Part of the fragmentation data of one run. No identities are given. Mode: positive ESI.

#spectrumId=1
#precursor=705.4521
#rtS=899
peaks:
(115.067, 10)
(133.081, 10)
(141.155, 7)
(144.069, 8)
(177.100, 10)
(191.120, 12)
(259.213, 7)
(264.187, 5)
(273.230, 7)
(279.192, 6)
(284.794, 7)
(395.288, 6)
(517.313, 7)
(521.273, 6)
(607.377, 6)
(702.092, 11)
(702.433, 14)
(702.760, 8)
(703.113, 8)
(703.489, 100)
(703.795, 6)
(705.453, 89)

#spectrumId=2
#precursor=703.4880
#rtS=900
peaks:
(103.069, 7)
(133.079, 18)
(168.103, 6)
(177.101, 15)
(186.990, 7)
(213.101, 7)
(213.150, 7)
(227.169, 6)
(245.124, 9)
(250.167, 7)
(257.177, 8)
(301.203, 7)
(315.268, 9)
(417.218, 7)
(577.833, 6)
(677.931, 7)
(699.435, 9)
(699.937, 23)
(700.437, 21)
(700.935, 10)
(701.434, 7)
(703.492, 100)

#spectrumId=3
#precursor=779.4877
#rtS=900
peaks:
(101.057, 6)
(117.080, 7)
(133.078, 13)
(141.153, 10)
(158.958, 6)
(177.100, 9)
(199.191, 7)
(221.127, 8)
(279.184, 7)
(286.200, 10)
(301.192, 14)
(303.156, 7)
(323.207, 6)
(331.154, 7)
(361.201, 6)
(519.294, 10)
(776.123, 16)
(776.454, 19)
(776.501, 8)
(776.792, 11)
(777.504, 9)
(779.489, 100)

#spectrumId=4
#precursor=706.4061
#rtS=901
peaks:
(103.064, 5)
(117.079, 7)
(124.064, 6)
(133.070, 8)
(141.147, 4)
(151.069, 5)
(199.184, 6)
(215.175, 8)
(249.135, 4)
(329.156, 5)
(375.160, 5)
(417.200, 5)
(445.218, 4)
(517.275, 5)
(551.267, 5)
(649.360, 5)
(663.374, 4)
(683.382, 4)
(702.718, 5)
(703.454, 35)
(704.455, 20)
(706.408, 100)

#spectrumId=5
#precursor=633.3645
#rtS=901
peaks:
(117.080, 5)
(133.074, 6)
(173.078, 6)
(177.091, 7)
(185.132, 5)
(199.075, 6)
(199.177, 5)
(313.161, 5)
(317.153, 5)
(331.169, 5)
(373.185, 4)
(387.184, 5)
(389.204, 5)
(445.245, 5)
(511.340, 4)
(563.299, 5)
(612.822, 4)
(621.343, 8)
(630.363, 5)
(631.405, 5)
(633.366, 100)

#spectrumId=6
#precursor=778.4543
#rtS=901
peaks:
(117.079, 5)
(141.148, 8)
(155.078, 7)
(177.091, 14)
(233.145, 5)
(235.151, 6)
(271.177, 5)
(306.833, 5)
(317.160, 5)
(318.041, 5)
(323.196, 5)
(329.161, 6)
(361.169, 6)
(390.208, 4)
(431.215, 7)
(447.204, 5)
(663.369, 5)
(769.405, 5)
(776.087, 10)
(776.435, 11)
(776.761, 10)
(778.455, 100)

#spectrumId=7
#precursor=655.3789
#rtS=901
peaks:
(133.071, 16)
(141.147, 11)
(144.058, 8)
(145.065, 5)
(161.102, 5)
(175.112, 7)
(177.089, 22)
(185.172, 8)
(195.085, 8)
(214.141, 5)
(217.103, 5)
(235.130, 6)
(317.162, 5)
(373.176, 6)
(560.334, 5)
(590.827, 5)
(630.350, 7)
(652.710, 7)
(653.105, 6)
(653.388, 17)
(653.703, 11)
(655.379, 100)

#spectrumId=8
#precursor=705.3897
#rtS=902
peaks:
(117.072, 5)
(124.063, 6)
(133.067, 8)
(142.145, 4)
(177.087, 5)
(199.174, 6)
(228.142, 5)
(250.147, 4)
(257.149, 6)
(317.148, 6)
(345.137, 4)
(663.352, 4)
(683.351, 5)
(683.707, 4)
(701.718, 5)
(702.045, 5)
(702.368, 11)
(702.693, 9)
(703.030, 10)
(703.361, 11)
(703.432, 14)
(705.391, 100)

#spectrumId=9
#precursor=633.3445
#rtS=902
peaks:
(117.074, 6)
(133.066, 5)
(141.143, 7)
(152.972, 4)
(168.034, 4)
(177.084, 4)
(206.984, 5)
(215.167, 6)
(309.178, 5)
(375.145, 5)
(417.179, 6)
(519.274, 4)
(557.304, 5)
(591.339, 4)
(621.329, 5)
(622.323, 4)
(630.331, 5)
(631.375, 6)
(631.492, 5)
(631.603, 6)
(631.716, 4)
(633.346, 100)

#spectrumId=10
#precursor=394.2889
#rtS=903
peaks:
(95.072, 2)
(101.952, 3)
(116.976, 2)
(127.970, 2)
(134.077, 13)
(135.074, 3)
(135.090, 2)
(144.994, 3)
(170.970, 3)
(174.967, 7)
(184.957, 3)
(188.979, 3)
(198.969, 3)
(199.001, 2)
(201.028, 2)
(282.188, 2)
(315.123, 2)
(322.205, 5)
(323.213, 9)
(324.214, 2)
(349.179, 3)
(394.289, 100)

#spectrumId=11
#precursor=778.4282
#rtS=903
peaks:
(116.068, 4)
(117.074, 7)
(133.067, 6)
(147.080, 5)
(175.107, 9)
(177.088, 5)
(199.064, 8)
(199.174, 9)
(220.132, 5)
(243.140, 5)
(257.151, 5)
(257.215, 5)
(294.172, 5)
(315.243, 6)
(329.153, 5)
(331.163, 7)
(445.203, 6)
(754.878, 6)
(755.431, 6)
(776.053, 11)
(776.389, 5)
(778.429, 100)

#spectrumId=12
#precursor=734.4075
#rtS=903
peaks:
(129.055, 5)
(133.068, 6)
(161.095, 7)
(177.085, 7)
(214.078, 7)
(215.167, 7)
(257.213, 5)
(273.193, 7)
(310.774, 5)
(325.162, 5)
(344.154, 5)
(345.169, 5)
(387.171, 8)
(561.719, 5)
(688.004, 7)
(731.052, 10)
(731.397, 12)
(731.728, 8)
(732.036, 30)
(732.374, 45)
(732.706, 30)
(734.407, 100)

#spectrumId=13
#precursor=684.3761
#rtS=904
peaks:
(103.060, 5)
(117.073, 5)
(133.069, 7)
(177.088, 8)
(190.038, 4)
(229.194, 5)
(236.135, 5)
(257.154, 4)
(303.138, 5)
(362.815, 4)
(629.335, 4)
(629.371, 5)
(659.017, 6)
(660.037, 4)
(669.014, 5)
(679.358, 5)
(681.176, 4)
(681.716, 5)
(682.038, 10)
(682.379, 21)
(682.699, 14)
(684.377, 100)

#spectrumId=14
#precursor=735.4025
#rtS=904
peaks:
(117.072, 6)
(133.063, 4)
(133.081, 4)
(141.144, 8)
(175.105, 6)
(177.090, 4)
(186.102, 4)
(199.179, 8)
(257.211, 4)
(265.150, 5)
(273.131, 4)
(301.228, 4)
(453.289, 5)
(682.386, 4)
(687.838, 4)
(717.484, 5)
(731.713, 5)
(732.051, 12)
(732.385, 14)
(732.716, 11)
(733.442, 6)
(735.404, 100)

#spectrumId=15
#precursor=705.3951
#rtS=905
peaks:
(133.067, 10)
(144.056, 9)
(175.109, 7)
(177.087, 18)
(199.063, 7)
(221.110, 7)
(235.119, 6)
(250.148, 6)
(279.161, 9)
(361.171, 6)
(401.208, 7)
(417.181, 7)
(477.194, 7)
(658.025, 7)
(663.023, 8)
(702.373, 9)
(702.695, 40)
(703.031, 47)
(703.365, 36)
(703.436, 32)
(703.693, 11)
(705.398, 100)

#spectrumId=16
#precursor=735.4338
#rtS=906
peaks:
(133.073, 11)
(147.084, 9)
(177.093, 6)
(199.186, 5)
(215.180, 6)
(343.174, 5)
(345.201, 4)
(387.210, 6)
(574.775, 4)
(577.301, 4)
(679.391, 5)
(688.065, 5)
(731.445, 5)
(731.756, 7)
(732.078, 6)
(732.412, 11)
(732.744, 9)
(733.073, 8)
(733.404, 8)
(733.461, 9)
(733.873, 4)
(735.436, 100)

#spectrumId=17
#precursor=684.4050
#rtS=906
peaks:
(117.080, 6)
(133.071, 8)
(141.148, 6)
(144.061, 6)
(147.090, 5)
(158.948, 5)
(161.099, 6)
(177.094, 5)
(199.189, 7)
(257.224, 5)
(282.034, 5)
(345.193, 5)
(372.207, 5)
(419.212, 6)
(459.839, 5)
(551.244, 6)
(639.704, 7)
(643.699, 6)
(682.059, 22)
(682.401, 28)
(682.731, 18)
(684.407, 100)

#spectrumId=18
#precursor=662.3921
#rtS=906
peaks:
(115.066, 5)
(133.072, 9)
(141.147, 6)
(144.061, 9)
(158.947, 6)
(171.162, 6)
(195.093, 5)
(197.054, 5)
(199.187, 5)
(215.175, 6)
(223.119, 5)
(235.132, 7)
(293.186, 5)
(463.182, 6)
(475.245, 5)
(483.302, 6)
(552.339, 5)
(621.324, 5)
(658.706, 5)
(659.042, 5)
(660.441, 6)
(662.392, 100)

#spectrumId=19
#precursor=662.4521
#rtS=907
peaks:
(117.088, 6)
(129.089, 6)
(133.086, 8)
(141.161, 7)
(144.074, 6)
(161.116, 6)
(166.092, 8)
(177.109, 11)
(196.081, 7)
(211.807, 5)
(221.133, 5)
(363.125, 5)
(401.247, 5)
(431.253, 5)
(453.343, 5)
(622.018, 5)
(639.418, 6)
(640.093, 5)
(659.099, 7)
(659.499, 5)
(660.495, 7)
(662.451, 100)

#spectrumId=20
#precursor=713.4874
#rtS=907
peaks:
(117.088, 5)
(133.084, 7)
(135.118, 4)
(199.093, 7)
(199.205, 4)
(215.200, 6)
(235.187, 4)
(279.197, 4)
(302.214, 4)
(413.065, 4)
(449.732, 4)
(453.339, 4)
(513.369, 4)
(577.348, 4)
(606.198, 4)
(627.629, 4)
(648.430, 4)
(656.422, 6)
(667.469, 5)
(711.504, 10)
(711.809, 4)
(713.487, 100)

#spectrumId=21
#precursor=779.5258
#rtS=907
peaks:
(102.064, 10)
(141.163, 13)
(159.135, 6)
(177.109, 10)
(199.090, 11)
(199.205, 14)
(200.881, 6)
(235.147, 7)
(255.159, 6)
(268.157, 6)
(323.746, 6)
(325.878, 6)
(352.237, 6)
(361.222, 6)
(430.286, 6)
(503.311, 6)
(509.334, 6)
(714.491, 7)
(721.491, 7)
(776.589, 6)
(777.530, 8)
(779.526, 100)

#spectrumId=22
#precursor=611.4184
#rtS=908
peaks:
(117.091, 7)
(133.085, 11)
(147.098, 6)
(171.177, 6)
(178.135, 6)
(188.102, 8)
(199.204, 5)
(201.118, 5)
(231.138, 8)
(257.188, 5)
(283.259, 7)
(289.087, 7)
(445.128, 5)
(564.370, 6)
(608.521, 11)
(609.089, 9)
(609.271, 5)
(609.405, 29)
(609.523, 9)
(609.742, 9)
(609.893, 6)
(611.418, 100)

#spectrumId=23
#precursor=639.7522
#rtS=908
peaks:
(102.066, 15)
(133.085, 19)
(141.161, 14)
(166.089, 8)
(175.155, 8)
(257.245, 9)
(279.707, 8)
(283.262, 22)
(284.820, 8)
(286.205, 8)
(371.236, 9)
(373.277, 10)
(389.242, 11)
(390.284, 9)
(398.245, 8)
(431.784, 8)
(538.993, 8)
(553.969, 8)
(561.365, 8)
(563.380, 8)
(621.416, 9)
(639.751, 100)

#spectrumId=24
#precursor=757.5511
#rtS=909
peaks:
(117.092, 6)
(141.170, 13)
(177.116, 8)
(178.120, 6)
(191.029, 5)
(199.099, 6)
(199.212, 7)
(233.178, 9)
(345.234, 6)
(359.220, 7)
(371.257, 6)
(375.248, 7)
(387.241, 7)
(445.287, 6)
(453.368, 6)
(519.335, 6)
(692.505, 7)
(754.585, 6)
(754.875, 7)
(755.529, 12)
(755.870, 9)
(757.552, 100)

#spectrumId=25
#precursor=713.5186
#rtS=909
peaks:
(94.070, 4)
(117.097, 7)
(118.103, 5)
(124.081, 5)
(141.168, 5)
(215.206, 6)
(221.179, 6)
(279.213, 6)
(322.250, 6)
(324.850, 5)
(349.238, 5)
(374.917, 5)
(389.263, 8)
(398.299, 4)
(469.362, 4)
(528.922, 5)
(533.352, 6)
(600.421, 5)
(667.988, 4)
(711.526, 8)
(711.849, 6)
(713.520, 100)

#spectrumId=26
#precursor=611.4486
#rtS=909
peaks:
(142.088, 8)
(147.107, 10)
(171.182, 14)
(177.118, 10)
(178.125, 8)
(191.134, 11)
(204.081, 8)
(205.152, 10)
(210.123, 12)
(221.167, 8)
(294.229, 8)
(301.223, 10)
(303.189, 10)
(321.262, 8)
(387.251, 10)
(493.771, 8)
(582.927, 8)
(608.542, 10)
(609.107, 11)
(609.442, 38)
(609.768, 45)
(611.450, 100)

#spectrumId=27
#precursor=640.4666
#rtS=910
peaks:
(141.172, 14)
(165.107, 12)
(177.120, 16)
(219.168, 7)
(243.132, 6)
(283.273, 8)
(294.226, 7)
(307.218, 6)
(311.308, 9)
(379.244, 7)
(433.284, 6)
(438.309, 7)
(453.370, 7)
(563.392, 9)
(576.347, 6)
(621.435, 6)
(638.564, 6)
(640.466, 100)

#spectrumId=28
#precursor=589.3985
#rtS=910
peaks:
(132.109, 8)
(133.966, 7)
(160.062, 7)
(195.105, 8)
(196.935, 7)
(210.113, 8)
(212.069, 7)
(220.075, 7)
(221.149, 7)
(260.884, 7)
(286.205, 7)
(309.089, 10)
(317.187, 8)
(379.026, 7)
(408.281, 8)
(437.765, 9)
(526.313, 7)
(549.347, 8)
(565.359, 7)
(566.378, 8)
(587.449, 8)
(589.401, 100)

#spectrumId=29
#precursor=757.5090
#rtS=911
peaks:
(117.088, 8)
(141.161, 10)
(161.114, 7)
(177.107, 7)
(215.195, 9)
(257.246, 8)
(286.939, 5)
(290.217, 5)
(316.715, 7)
(357.217, 6)
(368.745, 6)
(387.230, 7)
(437.225, 6)
(491.776, 5)
(590.353, 6)
(702.780, 5)
(737.143, 5)
(755.176, 7)
(755.472, 11)
(755.507, 17)
(755.828, 7)
(757.510, 100)

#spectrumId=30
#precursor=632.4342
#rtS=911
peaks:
(103.077, 13)
(124.074, 12)
(133.083, 12)
(143.066, 12)
(177.109, 21)
(194.119, 13)
(215.146, 13)
(221.157, 18)
(233.171, 14)
(239.142, 22)
(257.256, 12)
(289.099, 13)
(395.304, 15)
(401.232, 15)
(403.224, 13)
(444.307, 12)
(512.761, 13)
(546.384, 13)
(610.738, 14)
(629.477, 17)
(629.750, 16)
(632.437, 100)

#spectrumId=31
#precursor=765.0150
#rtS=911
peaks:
(124.081, 9)
(133.083, 20)
(141.161, 20)
(175.128, 9)
(177.109, 20)
(205.139, 8)
(285.224, 9)
(331.280, 9)
(334.689, 8)
(343.207, 8)
(359.256, 11)
(373.320, 8)
(375.314, 9)
(501.277, 9)
(570.366, 9)
(679.454, 11)
(683.224, 8)
(723.154, 8)
(740.804, 8)
(761.565, 13)
(763.035, 9)
(765.014, 100)

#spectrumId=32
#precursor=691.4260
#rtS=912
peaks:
(117.080, 8)
(133.074, 9)
(141.151, 9)
(149.113, 6)
(155.085, 7)
(177.097, 8)
(199.077, 9)
(247.045, 7)
(331.140, 7)
(331.184, 9)
(433.077, 6)
(475.760, 7)
(581.853, 7)
(622.389, 7)
(650.119, 7)
(688.079, 8)
(688.412, 10)
(688.465, 7)
(688.730, 15)
(689.063, 9)
(689.855, 8)
(691.428, 100)

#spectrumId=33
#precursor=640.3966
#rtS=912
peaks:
(101.070, 5)
(118.088, 10)
(133.077, 8)
(175.121, 6)
(177.097, 17)
(188.090, 5)
(191.112, 5)
(202.013, 6)
(227.162, 5)
(242.174, 5)
(250.159, 7)
(258.102, 5)
(286.188, 6)
(311.273, 6)
(316.212, 5)
(357.188, 7)
(361.193, 6)
(380.212, 8)
(394.214, 5)
(459.266, 8)
(638.382, 7)
(640.395, 100)

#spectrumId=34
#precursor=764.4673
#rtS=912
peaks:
(117.080, 8)
(133.075, 10)
(135.114, 6)
(177.098, 15)
(185.104, 6)
(188.086, 6)
(199.190, 12)
(201.110, 6)
(205.058, 6)
(227.107, 7)
(234.163, 7)
(241.094, 6)
(294.192, 12)
(319.166, 6)
(389.223, 7)
(427.881, 6)
(474.770, 6)
(550.279, 6)
(670.030, 8)
(761.527, 10)
(762.506, 10)
(764.471, 100)

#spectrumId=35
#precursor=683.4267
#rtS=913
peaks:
(133.072, 23)
(140.068, 10)
(141.153, 21)
(147.090, 13)
(168.046, 10)
(177.100, 15)
(199.080, 15)
(199.190, 14)
(228.152, 10)
(243.157, 10)
(250.169, 16)
(286.696, 11)
(290.898, 13)
(345.209, 11)
(412.658, 10)
(431.223, 14)
(433.212, 11)
(513.267, 12)
(567.367, 12)
(595.283, 11)
(679.406, 13)
(683.429, 100)

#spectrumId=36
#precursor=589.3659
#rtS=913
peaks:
(115.071, 6)
(133.072, 8)
(134.101, 6)
(151.073, 6)
(160.044, 9)
(167.050, 6)
(183.043, 7)
(184.875, 6)
(198.108, 6)
(199.096, 5)
(235.147, 5)
(243.158, 5)
(247.106, 6)
(272.056, 6)
(286.191, 6)
(301.185, 5)
(502.565, 5)
(537.260, 6)
(563.334, 10)
(564.626, 7)
(586.018, 13)
(589.367, 100)

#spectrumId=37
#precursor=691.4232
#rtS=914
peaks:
(133.075, 14)
(171.161, 8)
(177.099, 8)
(199.110, 7)
(202.088, 7)
(203.076, 10)
(218.111, 7)
(243.212, 8)
(255.141, 7)
(258.156, 7)
(265.162, 8)
(267.156, 7)
(320.022, 7)
(343.179, 10)
(345.171, 7)
(347.178, 8)
(474.788, 7)
(595.277, 7)
(638.714, 7)
(679.404, 7)
(688.733, 9)
(691.422, 100)

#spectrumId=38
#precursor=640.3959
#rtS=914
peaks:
(117.084, 16)
(133.077, 11)
(173.084, 11)
(175.087, 7)
(182.049, 7)
(199.078, 10)
(199.192, 18)
(235.802, 7)
(283.244, 9)
(283.300, 8)
(286.255, 7)
(297.152, 7)
(301.205, 7)
(311.274, 7)
(330.211, 10)
(417.217, 9)
(546.457, 8)
(583.325, 7)
(619.714, 8)
(634.015, 7)
(638.372, 18)
(640.391, 100)

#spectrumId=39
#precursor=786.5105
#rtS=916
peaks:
(117.094, 18)
(133.080, 20)
(141.159, 12)
(175.126, 12)
(177.108, 22)
(199.196, 18)
(221.157, 15)
(228.160, 22)
(230.128, 13)
(250.176, 13)
(254.066, 13)
(261.142, 15)
(279.200, 13)
(287.101, 14)
(291.682, 14)
(340.882, 13)
(473.180, 13)
(737.453, 13)
(751.020, 14)
(784.508, 18)
(784.569, 16)
(786.514, 100)

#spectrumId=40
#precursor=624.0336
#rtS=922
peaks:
(393.969, 4)
(455.988, 3)
(475.993, 4)
(477.989, 6)
(540.005, 14)
(558.017, 4)
(622.029, 100)
(624.031, 3)

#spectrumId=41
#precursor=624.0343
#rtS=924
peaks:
(393.969, 4)
(477.988, 7)
(540.005, 14)
(558.017, 5)
(622.029, 100)

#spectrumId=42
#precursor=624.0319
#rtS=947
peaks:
(455.986, 3)
(477.989, 5)
(540.004, 13)
(558.016, 4)
(622.029, 100)
(624.031, 3)

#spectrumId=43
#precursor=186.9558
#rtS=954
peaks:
(87.037, 11)
(97.967, 32)
(98.942, 12)
(98.961, 19)
(100.932, 100)
(100.966, 12)
(102.894, 14)
(107.060, 11)
(113.964, 14)
(116.970, 25)
(118.942, 43)
(121.964, 12)
(126.971, 14)
(128.938, 38)
(135.944, 17)
(136.954, 11)
(141.956, 26)
(144.923, 21)
(145.930, 12)
(161.953, 11)
(169.083, 12)
(172.922, 12)

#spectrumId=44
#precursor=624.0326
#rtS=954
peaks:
(393.969, 3)
(475.991, 4)
(477.988, 5)
(540.004, 12)
(558.015, 4)
(622.029, 100)

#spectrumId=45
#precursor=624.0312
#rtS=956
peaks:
(393.968, 4)
(477.987, 5)
(540.004, 10)
(558.015, 4)
(622.028, 100)

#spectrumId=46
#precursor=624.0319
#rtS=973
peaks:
(393.969, 3)
(477.988, 5)
(540.005, 12)
(558.014, 4)
(622.029, 100)

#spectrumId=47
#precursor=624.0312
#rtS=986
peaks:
(477.988, 4)
(540.005, 11)
(558.014, 4)
(622.029, 100)

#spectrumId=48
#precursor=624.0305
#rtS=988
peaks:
(477.987, 5)
(540.003, 12)
(558.014, 4)
(622.028, 100)

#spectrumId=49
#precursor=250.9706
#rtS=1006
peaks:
(97.989, 10)
(99.985, 8)
(104.109, 8)
(113.962, 14)
(114.962, 11)
(115.958, 100)
(117.956, 7)
(130.966, 8)
(131.969, 7)
(132.099, 8)
(133.968, 27)
(134.899, 8)
(134.978, 8)
(135.089, 7)
(152.945, 8)
(167.914, 12)
(171.940, 7)
(172.869, 7)
(177.972, 7)
(185.928, 13)
(192.938, 7)
(208.938, 9)

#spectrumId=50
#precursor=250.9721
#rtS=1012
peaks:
(113.962, 13)
(114.963, 14)
(115.959, 100)
(116.958, 10)
(117.960, 8)
(119.083, 9)
(131.978, 14)
(133.971, 31)
(151.980, 9)
(167.917, 19)
(170.958, 9)
(175.109, 8)
(178.914, 8)
(180.927, 11)
(184.957, 9)
(200.930, 8)
(204.942, 11)
(208.928, 9)
(223.880, 10)
(227.955, 8)
(230.836, 11)
(232.001, 8)

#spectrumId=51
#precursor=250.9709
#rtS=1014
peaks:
(97.968, 9)
(112.990, 9)
(113.963, 12)
(114.962, 10)
(115.959, 100)
(119.905, 8)
(130.964, 8)
(132.907, 10)
(133.969, 51)
(136.915, 9)
(137.008, 10)
(140.007, 9)
(144.923, 8)
(165.005, 9)
(169.916, 12)
(170.953, 9)
(177.055, 8)
(177.909, 9)
(178.911, 8)
(183.062, 8)
(190.936, 16)
(192.930, 8)

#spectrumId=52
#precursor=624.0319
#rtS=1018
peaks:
(393.969, 3)
(475.992, 4)
(477.987, 5)
(540.005, 11)
(558.014, 5)
(622.029, 100)

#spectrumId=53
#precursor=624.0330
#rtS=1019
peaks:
(477.987, 5)
(540.004, 13)
(558.014, 4)
(622.029, 100)

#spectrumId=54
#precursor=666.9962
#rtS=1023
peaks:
(122.883, 4)
(228.920, 4)
(269.938, 6)
(270.991, 3)
(302.820, 4)
(331.208, 5)
(393.967, 4)
(415.970, 6)
(455.978, 3)
(458.906, 4)
(477.985, 11)
(490.329, 3)
(506.307, 4)
(540.005, 21)
(545.025, 4)
(602.035, 4)
(621.924, 4)
(622.028, 100)
(622.099, 4)
(622.116, 6)
(623.030, 29)
(624.032, 9)

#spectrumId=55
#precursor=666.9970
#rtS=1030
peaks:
(185.978, 4)
(216.006, 4)
(266.062, 4)
(276.090, 4)
(330.738, 4)
(393.964, 5)
(452.668, 4)
(456.001, 4)
(475.984, 4)
(476.012, 4)
(477.992, 4)
(518.699, 5)
(518.822, 4)
(537.860, 4)
(540.004, 10)
(581.996, 10)
(602.022, 9)
(620.908, 4)
(622.028, 100)
(622.141, 6)
(623.030, 24)
(624.030, 5)

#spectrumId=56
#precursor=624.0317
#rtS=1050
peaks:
(393.968, 4)
(455.986, 3)
(475.992, 3)
(477.988, 6)
(540.004, 13)
(558.015, 4)
(622.029, 100)

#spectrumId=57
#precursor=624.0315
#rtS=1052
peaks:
(393.969, 4)
(475.992, 4)
(477.989, 6)
(540.005, 14)
(558.015, 5)
(622.029, 100)

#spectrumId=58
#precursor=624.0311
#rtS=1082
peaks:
(393.969, 3)
(477.989, 6)
(540.006, 12)
(558.016, 4)
(622.029, 100)

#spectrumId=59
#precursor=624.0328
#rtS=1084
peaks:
(393.969, 4)
(477.988, 4)
(540.005, 12)
(558.016, 4)
(622.029, 100)

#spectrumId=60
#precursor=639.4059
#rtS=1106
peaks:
(117.091, 13)
(144.077, 9)
(170.084, 8)
(172.107, 8)
(184.107, 10)
(187.105, 8)
(190.898, 9)
(228.170, 9)
(232.074, 8)
(262.154, 8)
(268.129, 8)
(282.906, 8)
(284.802, 8)
(293.175, 8)
(311.289, 12)
(331.092, 9)
(362.683, 8)
(371.890, 8)
(422.988, 8)
(635.921, 11)
(637.407, 13)
(639.407, 100)

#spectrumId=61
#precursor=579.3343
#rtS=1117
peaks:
(102.065, 21)
(117.089, 17)
(140.079, 10)
(141.162, 10)
(146.092, 9)
(147.028, 10)
(155.027, 10)
(168.061, 11)
(202.019, 11)
(207.031, 9)
(227.080, 9)
(251.029, 10)
(273.171, 9)
(301.131, 35)
(307.127, 10)
(310.151, 10)
(368.934, 10)
(382.309, 11)
(395.848, 10)
(473.841, 11)
(577.383, 10)
(579.331, 100)

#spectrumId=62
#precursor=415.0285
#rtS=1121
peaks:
(116.049, 28)
(116.955, 11)
(145.957, 10)
(155.981, 9)
(159.961, 9)
(170.985, 11)
(172.111, 27)
(183.065, 12)
(205.107, 12)
(222.016, 12)
(229.958, 9)
(239.959, 10)
(257.013, 10)
(317.053, 10)
(327.228, 9)
(351.081, 12)
(355.174, 10)
(378.185, 13)
(383.312, 9)
(412.292, 9)
(413.308, 100)
(415.031, 14)

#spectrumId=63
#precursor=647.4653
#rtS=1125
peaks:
(108.086, 8)
(117.092, 12)
(133.084, 14)
(144.075, 7)
(158.094, 11)
(159.984, 6)
(175.062, 6)
(202.018, 6)
(210.114, 7)
(243.175, 6)
(244.236, 7)
(245.826, 6)
(257.249, 7)
(310.155, 8)
(316.218, 6)
(405.244, 6)
(412.305, 7)
(445.286, 8)
(474.309, 6)
(503.329, 9)
(645.499, 14)
(647.468, 100)

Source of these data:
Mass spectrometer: maXis
Method: aqueous extract, maXis
Run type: blank
Data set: Human dataset
